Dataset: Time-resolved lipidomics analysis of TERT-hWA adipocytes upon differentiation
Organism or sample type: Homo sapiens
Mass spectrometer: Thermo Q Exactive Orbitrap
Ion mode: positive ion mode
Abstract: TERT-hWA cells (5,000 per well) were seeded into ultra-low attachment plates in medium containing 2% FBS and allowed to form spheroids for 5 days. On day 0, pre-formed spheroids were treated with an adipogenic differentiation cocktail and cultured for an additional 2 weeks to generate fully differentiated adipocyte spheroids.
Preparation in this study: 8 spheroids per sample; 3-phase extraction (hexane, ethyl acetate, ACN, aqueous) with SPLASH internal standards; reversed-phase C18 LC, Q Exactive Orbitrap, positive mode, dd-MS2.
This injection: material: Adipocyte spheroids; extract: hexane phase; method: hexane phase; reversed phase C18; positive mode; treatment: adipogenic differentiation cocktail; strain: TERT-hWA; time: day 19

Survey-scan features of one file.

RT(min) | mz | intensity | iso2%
6.37 | 376.3421 | 3.4e4 | -
6.37 | 392.7958 | 3.3e4 | -
6.42 | 661.4654 | 9.5e4 | -
6.42 | 656.5097 | 7.4e4 | -
6.42 | 684.5400 | 5.8e4 | -
6.42 | 350.2175 | 2.6e4 | -
6.46 | 426.8420 | 6.6e4 | -
6.46 | 596.5103 | 4.3e4 | -
6.46 | 514.8761 | 2.8e4 | -
6.50 | 442.3318 | 2.4e5 | -
6.50 | 372.0663 | 2.4e5 | -
6.50 | 374.0633 | 2.3e5 | -
6.50 | 541.2849 | 2.3e5 | -
6.50 | 576.4182 | 2.2e5 | -
6.50 | 470.3635 | 1.8e5 | -
6.50 | 425.3054 | 1.5e5 | -
6.50 | 495.3949 | 9.3e4 | -
6.50 | 494.8306 | 5.2e4 | -
6.50 | 436.8578 | 2.9e4 | -
6.55 | 376.0602 | 7.7e4 | -
6.55 | 476.3733 | 4.5e4 | -
6.55 | 416.8129 | 4.0e4 | -
6.55 | 453.2990 | 3.4e4 | -
6.55 | 295.2265 | 3.3e4 | -
6.55 | 740.7653 | 3.1e4 | -
6.55 | 399.3470 | 3.0e4 | -
6.55 | 302.2327 | 2.6e4 | -
6.60 | 326.3419 | 1.6e5 | -
6.60 | 442.3895 | 4.7e4 | -
6.60 | 552.4837 | 3.8e4 | -
6.60 | 368.2645 | 2.3e4 | -
6.64 | 467.3998 | 6.7e4 | -
6.64 | 422.3427 | 5.7e4 | -
6.68 | 404.3314 | 1.4e5 | -
6.68 | 431.3161 | 3.4e4 | -
6.68 | 371.3998 | 2.8e4 | -
6.73 | 504.8602 | 4.7e4 | -
6.73 | 327.3453 | 4.0e4 | -
6.73 | 407.3339 | 2.8e4 | -
6.73 | 283.2261 | 2.3e4 | -
6.73 | 390.7993 | 2.2e4 | -
6.73 | 252.9973 | 2.2e4 | -
6.77 | 508.4576 | 5.5e4 | -
6.77 | 290.2329 | 2.4e4 | -
6.77 | 315.1781 | 2.1e4 | -
6.82 | 577.4077 | 7.4e4 | -
6.82 | 600.4871 | 5.7e4 | -
6.82 | 541.4510 | 2.5e4 | -
6.82 | 283.1507 | 2.4e4 | -
6.82 | 371.8846 | 2.3e4 | -
6.82 | 476.9059 | 2.2e4 | -
6.86 | 572.4524 | 8.2e4 | -
6.86 | 520.4030 | 4.7e4 | -
6.86 | 316.2484 | 3.2e4 | -
6.86 | 373.0694 | 3.1e4 | -
6.91 | 516.4266 | 1.5e5 | -
6.91 | 488.3951 | 1.5e5 | -
6.91 | 493.3505 | 1.1e5 | -
6.91 | 475.3458 | 6.5e4 | -
6.91 | 509.3252 | 4.9e4 | -
6.91 | 484.8015 | 3.5e4 | -
6.91 | 362.2169 | 2.6e4 | -
6.91 | 477.3552 | 2.5e4 | -
6.95 | 464.4311 | 7.3e4 | -
6.95 | 380.2799 | 3.7e4 | -
6.95 | 552.7890 | 3.0e4 | -
6.95 | 336.2382 | 2.7e4 | -
6.99 | 467.3137 | 8.7e4 | -
6.99 | 483.2887 | 2.9e4 | -
6.99 | 304.2121 | 2.8e4 | -
6.99 | 323.1902 | 2.6e4 | -
6.99 | 385.2351 | 2.3e4 | -
7.04 | 612.1639 | 2.4e5 | 36
7.04 | 490.3894 | 1.3e5 | -
7.04 | 580.2284 | 9.2e4 | 38
7.04 | 371.1012 | 3.5e4 | -
7.08 | 804.2640 | 1.3e5 | -
7.08 | 805.2648 | 1.1e5 | -
7.08 | 445.3317 | 1.0e5 | -
7.08 | 1187.6808 | 7.0e4 | -
7.08 | 340.3575 | 6.3e4 | -
7.08 | 448.4001 | 4.8e4 | -
7.08 | 307.8569 | 3.5e4 | -
7.08 | 258.1702 | 3.1e4 | -
7.08 | 406.7848 | 2.8e4 | -
7.13 | 1159.6850 | 1.6e5 | 33
7.13 | 687.4150 | 1.4e5 | -
7.13 | 1138.7566 | 1.1e5 | -
7.13 | 420.4053 | 1.0e5 | -
7.13 | 1143.7111 | 6.0e4 | -
7.13 | 365.3457 | 3.0e4 | -
7.13 | 287.1543 | 2.9e4 | -
7.13 | 303.2894 | 2.9e4 | -
7.13 | 651.8672 | 2.4e4 | -
7.17 | 332.8400 | 5.1e4 | -
7.17 | 901.6521 | 5.1e4 | -
7.17 | 759.5022 | 3.5e4 | -
7.21 | 432.3265 | 2.1e5 | -
7.21 | 564.3672 | 7.9e4 | -
7.21 | 334.2226 | 3.4e4 | -
7.21 | 615.4875 | 3.2e4 | -
7.21 | 288.2535 | 3.0e4 | -
7.21 | 322.2953 | 2.9e4 | -
7.26 | 402.8247 | 7.7e4 | -
7.26 | 324.2372 | 4.3e4 | -
7.26 | 887.6368 | 4.0e4 | -
7.26 | 529.3874 | 3.6e4 | -
7.30 | 447.3733 | 9.4e4 | -
7.30 | 492.4351 | 8.5e4 | -
7.30 | 492.4631 | 6.3e4 | -
7.30 | 537.3171 | 5.9e4 | -
7.30 | 469.3569 | 5.8e4 | -
7.30 | 349.2374 | 3.9e4 | -
7.30 | 286.2743 | 2.9e4 | -
7.30 | 299.1467 | 2.9e4 | -
7.35 | 694.4597 | 1.8e5 | -
7.35 | 859.6059 | 1.8e5 | 22
7.35 | 666.4284 | 1.3e5 | -
7.35 | 910.7131 | 5.8e4 | -
7.35 | 606.7876 | 5.1e4 | -
7.35 | 603.4238 | 4.3e4 | -
7.35 | 302.2328 | 3.0e4 | -
7.39 | 366.3730 | 2.3e5 | -
7.39 | 931.6428 | 1.5e5 | 29
7.39 | 447.3215 | 1.2e5 | -
7.39 | 492.3754 | 1.0e5 | -
7.39 | 469.3019 | 8.0e4 | -
7.39 | 469.3642 | 6.8e4 | -
7.39 | 376.3785 | 6.8e4 | -
7.39 | 359.2541 | 6.7e4 | -
7.39 | 534.4162 | 5.6e4 | -
7.39 | 375.0668 | 3.7e4 | -
7.39 | 393.2875 | 3.6e4 | -
7.39 | 352.2481 | 3.3e4 | -
7.39 | 747.4807 | 3.2e4 | -
7.39 | 422.2903 | 3.2e4 | -
7.39 | 400.9033 | 2.9e4 | -
7.39 | 323.1894 | 2.4e4 | -
7.43 | 289.1799 | 7.6e4 | -
7.43 | 316.2847 | 2.6e4 | -
7.48 | 459.3474 | 3.2e4 | -
7.48 | 631.8086 | 2.6e4 | -
7.48 | 278.2690 | 2.4e4 | -
7.53 | 472.4370 | 1.8e5 | -
7.53 | 444.4052 | 1.3e5 | -
7.53 | 427.3789 | 8.5e4 | -
7.53 | 274.1648 | 3.2e4 | -
7.53 | 497.2587 | 3.2e4 | -
7.53 | 504.4038 | 2.8e4 | -
7.57 | 352.2333 | 3.9e4 | -
7.57 | 724.5066 | 3.3e4 | -
7.62 | 447.3057 | 4.6e4 | -
7.62 | 256.8506 | 3.2e4 | -
7.62 | 373.0698 | 3.1e4 | -
7.62 | 319.2845 | 2.6e4 | -
7.62 | 321.2059 | 2.2e4 | -
7.66 | 358.2507 | 2.5e5 | -
7.66 | 649.4019 | 1.5e5 | -
7.66 | 307.1905 | 1.4e5 | -
7.66 | 358.8540 | 9.4e4 | -
7.66 | 400.8278 | 8.7e4 | -
7.66 | 436.8709 | 7.1e4 | -
7.66 | 893.6849 | 3.8e4 | -
7.66 | 505.4008 | 3.7e4 | -
7.66 | 896.7973 | 3.3e4 | -
7.66 | 304.2121 | 3.1e4 | -
7.70 | 288.9554 | 3.3e4 | -
7.70 | 552.7887 | 2.9e4 | -
7.75 | 562.4837 | 5.8e4 | -
7.75 | 873.6215 | 3.3e4 | -
7.75 | 322.2955 | 2.6e4 | -
7.75 | 317.8857 | 2.5e4 | -
7.75 | 596.7582 | 2.2e4 | -
7.79 | 943.6996 | 4.2e4 | -
7.79 | 630.8055 | 2.9e4 | -
7.79 | 434.7806 | 2.7e4 | -
7.79 | 810.7505 | 2.3e4 | -
7.84 | 328.2483 | 2.6e4 | -
7.88 | 448.4365 | 6.2e4 | -
7.93 | 463.3190 | 6.1e4 | -
7.93 | 332.2066 | 4.2e4 | -
7.93 | 259.1232 | 2.2e4 | -
7.97 | 368.8830 | 1.1e5 | -
7.97 | 648.1944 | 6.9e4 | -
7.97 | 604.7904 | 5.2e4 | -
7.97 | 777.8125 | 2.5e4 | -
7.97 | 406.7850 | 2.3e4 | -
8.02 | 592.5518 | 5.2e4 | -
8.06 | 544.4580 | 1.7e5 | -
8.06 | 677.4337 | 9.5e4 | -
8.06 | 269.0745 | 5.2e4 | -
8.10 | 521.3822 | 2.1e5 | -
8.10 | 722.4916 | 2.1e5 | -
8.10 | 537.3562 | 8.5e4 | -
8.10 | 359.8590 | 4.3e4 | -
8.10 | 310.2010 | 2.2e4 | -
8.15 | 686.1830 | 1.9e5 | 40
8.15 | 393.3394 | 1.3e5 | -
8.15 | 468.8912 | 2.3e4 | -
8.19 | 490.3932 | 2.5e5 | -
8.19 | 467.3173 | 2.1e5 | -
8.19 | 445.3353 | 5.3e4 | -
8.19 | 483.2916 | 3.9e4 | -
8.24 | 497.3610 | 1.9e5 | -
8.24 | 475.3790 | 1.7e5 | -
8.24 | 654.2478 | 1.1e5 | -
8.24 | 462.1471 | 5.3e4 | -
8.24 | 253.1423 | 2.3e4 | -
8.28 | 513.3369 | 4.7e4 | -
8.28 | 452.3371 | 3.0e4 | -
8.33 | 332.3314 | 3.7e4 | -
8.33 | 316.2486 | 2.6e4 | -
8.37 | 576.4665 | 1.7e5 | -
8.37 | 569.3641 | 7.3e4 | -
8.37 | 280.1755 | 3.0e4 | -
8.37 | 400.2336 | 2.2e4 | -
8.37 | 767.7846 | 1.9e4 | -
8.42 | 569.3855 | 1.2e5 | -
8.42 | 724.5075 | 1.0e5 | -
8.42 | 564.4301 | 7.8e4 | -
8.42 | 679.4495 | 4.6e4 | -
8.42 | 585.3572 | 3.9e4 | -
8.42 | 592.4612 | 3.7e4 | -
8.42 | 696.4764 | 3.5e4 | -
8.46 | 701.4318 | 3.3e4 | -
8.46 | 398.8899 | 2.5e4 | -
8.51 | 886.7693 | 2.8e4 | -
8.55 | 548.5257 | 7.7e4 | -
8.55 | 719.8549 | 2.1e4 | -
8.55 | 278.2694 | 2.1e4 | -
8.65 | 1194.8203 | 2.4e5 | 34
8.65 | 608.4685 | 2.1e5 | -
8.65 | 506.4005 | 1.5e5 | -
8.65 | 404.4104 | 4.1e4 | -
8.69 | 450.3220 | 2.7e4 | -
8.69 | 260.1496 | 2.3e4 | -
8.69 | 294.2281 | 2.1e4 | -
8.69 | 290.2329 | 2.0e4 | -
8.73 | 481.4735 | 4.8e4 | -
8.73 | 489.3947 | 3.5e4 | -
8.73 | 258.9805 | 2.4e4 | -
8.73 | 316.2850 | 2.3e4 | -
8.73 | 508.8577 | 2.3e4 | -
8.73 | 300.1812 | 2.0e4 | -
8.78 | 526.5318 | 3.6e4 | -
8.78 | 631.8095 | 3.3e4 | -
8.78 | 383.3313 | 3.2e4 | -
8.78 | 503.4558 | 2.4e4 | -
8.78 | 282.1915 | 2.0e4 | -
8.78 | 274.1715 | 2.0e4 | -
8.82 | 422.3424 | 2.0e5 | -
8.82 | 511.3771 | 4.3e4 | -
8.82 | 283.1755 | 2.7e4 | -
8.82 | 565.8191 | 2.5e4 | -
8.87 | 271.0330 | 7.5e4 | -
8.87 | 494.3338 | 2.7e4 | -
8.92 | 499.2897 | 4.3e4 | -
8.92 | 431.2380 | 2.6e4 | -
8.92 | 259.1234 | 2.4e4 | -
8.92 | 460.7837 | 2.3e4 | -
8.96 | 418.8102 | 2.5e4 | -
8.96 | 330.2641 | 2.5e4 | -
9.01 | 393.2876 | 2.9e4 | -
9.01 | 322.2955 | 2.3e4 | -
9.01 | 567.8922 | 2.3e4 | -
9.01 | 320.2071 | 2.1e4 | -
9.05 | 287.1545 | 2.6e4 | -
9.05 | 528.7713 | 2.1e4 | -
9.05 | 544.8941 | 2.1e4 | -
9.10 | 652.4499 | 2.1e5 | -
9.10 | 607.3920 | 1.1e5 | -
9.10 | 624.4185 | 1.1e5 | -
9.10 | 629.3730 | 8.3e4 | -
9.10 | 691.4861 | 4.3e4 | -
9.10 | 736.5439 | 3.1e4 | -
9.10 | 304.2123 | 2.8e4 | -
9.10 | 365.3460 | 2.3e4 | -
9.10 | 336.2384 | 2.2e4 | -
9.10 | 295.1519 | 2.2e4 | -
9.10 | 708.8172 | 1.9e4 | -
9.14 | 504.4996 | 7.7e4 | -
9.19 | 586.4408 | 1.2e5 | -
9.23 | 631.4968 | 1.0e5 | -
9.23 | 533.4185 | 7.3e4 | -
9.23 | 409.2721 | 3.4e4 | -
9.23 | 288.2535 | 2.8e4 | -
9.23 | 283.2258 | 2.8e4 | -
9.23 | 366.2641 | 2.6e4 | -
9.28 | 554.4791 | 2.1e5 | -
9.28 | 575.4084 | 9.6e4 | -
9.28 | 434.7811 | 2.8e4 | -
9.28 | 698.7918 | 2.4e4 | -
9.32 | 544.4581 | 2.0e5 | -
9.32 | 710.4918 | 1.7e5 | -
9.32 | 549.4136 | 1.7e5 | -
9.32 | 592.4581 | 1.6e5 | -
9.32 | 715.4466 | 1.1e5 | -
9.32 | 760.2018 | 1.1e5 | 66
9.32 | 572.4891 | 9.7e4 | -
9.32 | 588.4062 | 7.5e4 | -
9.32 | 565.3879 | 5.6e4 | -
9.32 | 713.4571 | 3.2e4 | -
9.32 | 399.1784 | 3.1e4 | -
9.32 | 285.1312 | 2.7e4 | -
9.32 | 436.4001 | 2.1e4 | -
9.32 | 432.2393 | 2.1e4 | -
9.37 | 585.3560 | 7.1e4 | -
9.37 | 640.5884 | 4.5e4 | -
9.37 | 525.3926 | 4.1e4 | -
9.37 | 548.4686 | 3.9e4 | -
9.37 | 535.4007 | 2.5e4 | -
9.37 | 385.1540 | 2.4e4 | -
9.41 | 503.4103 | 4.1e4 | -
9.46 | 514.8761 | 4.3e4 | -
9.46 | 280.0970 | 2.8e4 | -
9.46 | 317.3053 | 2.7e4 | -
9.50 | 255.0590 | 2.4e5 | -
9.50 | 309.2838 | 2.3e4 | -
9.55 | 699.7969 | 3.1e4 | -
9.55 | 305.2526 | 3.0e4 | -
9.55 | 361.8562 | 2.4e4 | -
9.55 | 320.2436 | 2.1e4 | -
9.55 | 466.8774 | 2.1e4 | -
9.59 | 492.8853 | 2.4e4 | -
9.64 | 432.2813 | 2.6e4 | -
9.68 | 317.1152 | 9.2e4 | -
9.68 | 400.9030 | 3.2e4 | -
9.68 | 326.2688 | 2.7e4 | -
9.68 | 620.7765 | 2.3e4 | -
9.68 | 353.9012 | 2.2e4 | -
9.73 | 633.8068 | 2.4e4 | -
9.73 | 431.2387 | 2.3e4 | -
9.73 | 328.2484 | 2.2e4 | -
9.77 | 539.4081 | 1.6e5 | -
9.77 | 332.9158 | 3.4e4 | -
9.82 | 517.4262 | 1.5e5 | -
9.82 | 385.3471 | 3.8e4 | -
9.82 | 544.8937 | 2.2e4 | -
9.82 | 385.1540 | 2.0e4 | -
9.86 | 562.4840 | 1.3e5 | -
9.86 | 319.2244 | 3.1e4 | -
9.86 | 472.4370 | 2.9e4 | -
9.86 | 336.2384 | 2.1e4 | -
9.91 | 460.4731 | 8.5e4 | -
9.91 | 555.3819 | 4.6e4 | -
9.91 | 294.1918 | 3.4e4 | -
9.91 | 580.4945 | 3.3e4 | -
9.91 | 470.2464 | 2.9e4 | -
9.91 | 268.1548 | 2.7e4 | -
9.91 | 708.8184 | 2.5e4 | -
9.91 | 300.1811 | 2.2e4 | -
9.95 | 692.4811 | 1.1e5 | -
9.95 | 601.4439 | 4.5e4 | -
9.95 | 352.2483 | 3.4e4 | -
9.95 | 362.2167 | 2.8e4 | -
9.95 | 450.3217 | 2.5e4 | -
9.95 | 316.2850 | 2.0e4 | -
10.00 | 514.3086 | 1.5e5 | -
10.00 | 647.4233 | 7.1e4 | -
10.00 | 336.1289 | 6.4e4 | -
10.00 | 596.4897 | 5.0e4 | -
10.00 | 624.5209 | 3.1e4 | -
10.00 | 820.7784 | 2.9e4 | -
10.00 | 565.8192 | 2.5e4 | -
10.04 | 519.4393 | 5.7e4 | -
10.04 | 414.3129 | 3.4e4 | -
10.04 | 542.5150 | 3.3e4 | -
10.04 | 567.8921 | 2.4e4 | -
10.08 | 514.4839 | 4.0e4 | -
10.08 | 259.2056 | 3.0e4 | -
10.08 | 274.1647 | 2.9e4 | -
10.08 | 335.1748 | 2.7e4 | -
10.08 | 360.8511 | 2.7e4 | -
10.08 | 698.7910 | 2.5e4 | -
10.13 | 271.1154 | 3.7e4 | -
10.13 | 375.0668 | 2.9e4 | -
10.13 | 528.7711 | 2.3e4 | -
10.13 | 268.1992 | 2.3e4 | -
10.17 | 429.2617 | 3.6e4 | -
10.17 | 352.1030 | 3.0e4 | -
10.17 | 520.4391 | 2.7e4 | -
10.17 | 288.2536 | 2.7e4 | -
10.22 | 554.5628 | 2.4e5 | -
10.22 | 531.4867 | 2.2e5 | -
10.22 | 571.3789 | 1.1e5 | -
10.22 | 616.4371 | 7.6e4 | -
10.22 | 283.1511 | 3.0e4 | -
10.22 | 436.8578 | 3.0e4 | -
10.26 | 569.3988 | 7.6e4 | -
10.26 | 269.1363 | 3.5e4 | -
10.26 | 630.8056 | 3.1e4 | -
10.26 | 257.0999 | 3.0e4 | -
10.31 | 576.4995 | 2.2e5 | -
10.31 | 658.5195 | 1.6e5 | -
10.31 | 348.9904 | 4.2e4 | -
10.31 | 562.5409 | 3.7e4 | -
10.31 | 391.1076 | 3.4e4 | -
10.31 | 421.8891 | 3.0e4 | -
10.31 | 278.2693 | 2.7e4 | -
10.31 | 368.2647 | 2.5e4 | -
